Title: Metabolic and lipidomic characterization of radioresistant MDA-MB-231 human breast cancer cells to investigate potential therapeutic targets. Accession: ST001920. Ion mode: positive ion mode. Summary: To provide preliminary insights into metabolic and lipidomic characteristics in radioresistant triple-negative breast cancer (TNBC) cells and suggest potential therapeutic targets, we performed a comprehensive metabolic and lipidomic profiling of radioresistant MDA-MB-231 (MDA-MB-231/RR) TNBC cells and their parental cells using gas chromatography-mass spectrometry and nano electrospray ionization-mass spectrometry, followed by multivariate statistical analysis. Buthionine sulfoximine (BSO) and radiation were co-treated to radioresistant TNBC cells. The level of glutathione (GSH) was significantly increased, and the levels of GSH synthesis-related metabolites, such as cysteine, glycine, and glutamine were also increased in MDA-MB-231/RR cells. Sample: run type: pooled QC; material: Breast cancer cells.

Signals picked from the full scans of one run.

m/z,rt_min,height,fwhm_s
896.3,0.91,2.4e4,3
624.8,0.91,2.3e4,3
641.1,0.91,1.9e4,4
944.2,0.91,1.9e4,5
484.9,0.91,1.7e4,8
817.2,0.91,3.1e4,2
612.9,0.91,2.8e4,1
1036.9,0.91,2.8e4,1
808.5,0.91,2.4e4,9
615.1,0.91,2.2e4,5
1038.9,0.91,2.0e4,4
592.0,0.91,1.9e4,2
684.9,0.91,1.8e4,7
806.7,0.91,1.8e4,3
532.1,0.91,3.2e4,4
796.3,0.91,2.5e4,14
703.6,0.91,2.3e4,10
1168.3,0.91,2.3e4,9
781.4,0.91,1.8e4,1
831.1,0.91,1.7e4,4
778.3,0.91,1.7e4,4
508.6,0.92,2.8e4,2
834.1,0.92,2.4e4,6
622.9,0.92,2.1e4,14
816.1,0.92,1.9e4,2
594.3,0.92,3.3e4,12
789.6,0.92,2.9e4,2
796.1,0.92,2.5e4,2
537.7,0.92,2.3e4,1
831.9,0.92,2.2e4,7
783.6,0.92,2.1e4,6
616.9,0.92,2.0e4,8
1037.7,0.92,1.9e4,1
850.3,0.92,1.8e4,1
1168.3,0.92,2.3e4,10
809.9,0.92,2.2e4,4
822.2,0.92,2.2e4,7
706.5,0.92,2.1e4,2
748.5,0.92,2.1e4,12
676.8,0.92,1.8e4,7
